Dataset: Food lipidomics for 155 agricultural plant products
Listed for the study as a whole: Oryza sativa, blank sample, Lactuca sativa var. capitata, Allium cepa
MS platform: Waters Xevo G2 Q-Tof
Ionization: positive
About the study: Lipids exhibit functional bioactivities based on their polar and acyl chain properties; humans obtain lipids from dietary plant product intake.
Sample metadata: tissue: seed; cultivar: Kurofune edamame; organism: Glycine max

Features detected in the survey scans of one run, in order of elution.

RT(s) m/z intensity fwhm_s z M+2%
364 854.6855 6.0e4 6 1 -
364 972.7864 1.1e4 11 - -
364 871.7242 5.4e3 15 - -
364 956.7765 4.0e3 35 - -
364 918.7504 3.7e3 17 - -
366 954.7511 1.1e4 11 1 -
366 517.2951 8.0e3 8 - -
366 519.2942 6.6e3 11 1 -
366 940.7342 2.5e3 21 - -
368 680.5808 1.7e5 9 1 11
368 908.7322 8.3e4 11 1 -
368 976.8113 1.4e4 15 1 -
368 714.5056 2.4e3 56 - -
368 872.7098 2.4e3 11 - -
368 925.6896 2.3e3 13 - -
370 904.7580 2.1e5 8 1 22
370 856.6993 1.7e5 10 1 21
370 997.7913 2.3e4 10 1 21
370 945.7770 1.1e4 13 1 -
370 666.6377 8.3e3 6 - -
370 640.5877 3.9e3 11 - -
370 869.7208 3.6e3 8 - -
370 982.7706 3.3e3 13 - -
372 828.6473 6.4e3 8 - -
372 966.7528 3.8e3 15 - -
372 792.6689 3.5e3 11 - -
374 930.7726 4.1e5 9 1 -
374 818.6844 3.5e4 11 1 13
374 971.7962 1.7e4 6 1 -
374 878.7397 1.1e4 10 1 -
374 935.7257 9.6e3 10 1 -
374 895.7377 6.6e3 10 1 -
376 830.6828 2.1e4 10 1 -
376 951.6979 4.9e3 20 - -
379 1023.8029 7.0e3 12 1 -
379 1024.8070 4.0e3 16 - -
379 919.7692 2.4e3 26 - -
380 846.7112 6.3e3 10 1 -
380 845.7004 6.3e3 8 - -
380 909.7114 4.6e3 8 - -
382 884.7279 2.3e4 8 1 23
382 875.7081 1.5e4 8 1 -
382 952.7888 1.3e4 18 - -
382 951.7679 9.4e3 14 - -
382 915.7021 7.0e3 10 - -
382 921.7578 3.2e3 10 - -
382 990.8146 3.0e3 18 1 25
382 924.7549 2.7e3 10 - -
382 957.7831 2.6e3 35 - -
384 910.7439 2.7e5 10 1 -
384 832.6980 6.7e4 8 1 16
384 880.7538 2.1e4 8 1 -
384 872.7288 8.7e3 8 1 -
384 931.6600 3.6e3 16 - -
384 973.8018 3.6e3 18 - -
386 946.7750 7.3e3 12 - -
386 936.7241 4.6e3 10 - -
388 906.7689 1.1e5 8 1 -
388 978.8244 1.0e4 12 1 39
388 947.7858 9.4e3 14 - -
388 999.7958 3.6e3 10 - -
388 871.7321 2.5e3 10 - -
388 982.7852 2.5e3 14 - -
391 858.7131 3.1e4 8 1 28
391 1000.8115 3.0e3 12 - -
391 968.7645 2.7e3 16 - -
392 932.7863 2.2e5 10 1 24
392 682.5956 1.3e4 8 - -
392 937.7430 9.5e3 12 1 28
392 973.8124 8.8e3 12 1 -
392 899.7437 2.5e3 8 - -
394 897.7411 3.2e3 27 - -
396 908.7313 2.4e5 10 1 -
396 949.7572 1.6e4 12 1 -
396 891.7035 3.1e3 14 1 -
398 912.7615 5.6e5 13 1 -
398 886.7457 1.0e5 13 1 -
398 877.7247 3.8e4 11 1 20
398 953.7864 2.3e4 13 1 -
398 852.7111 3.9e3 10 - -
401 927.7755 6.6e3 15 - -
401 912.6218 4.0e3 18 - -
401 934.6865 3.0e3 11 - -
403 917.7183 1.2e4 13 1 -
403 874.7462 8.4e3 10 - -
403 926.7712 4.5e3 17 - -
403 901.7524 2.6e3 14 1 -
403 896.7321 2.4e3 11 - -
403 1028.8388 2.3e3 18 1 -
408 419.3135 2.7e3 70 - -
410 908.7865 1.1e4 9 1 -
410 958.8040 4.6e3 26 - -
412 884.7298 7.1e4 7 1 -
412 929.7875 8.9e3 15 - -
412 893.7181 6.7e3 11 - -
414 888.7615 2.6e5 12 1 -
414 951.7726 3.3e4 12 1 -
414 853.7260 2.2e4 8 1 15
414 891.7720 1.3e4 13 - -
414 862.7446 1.3e4 9 1 22
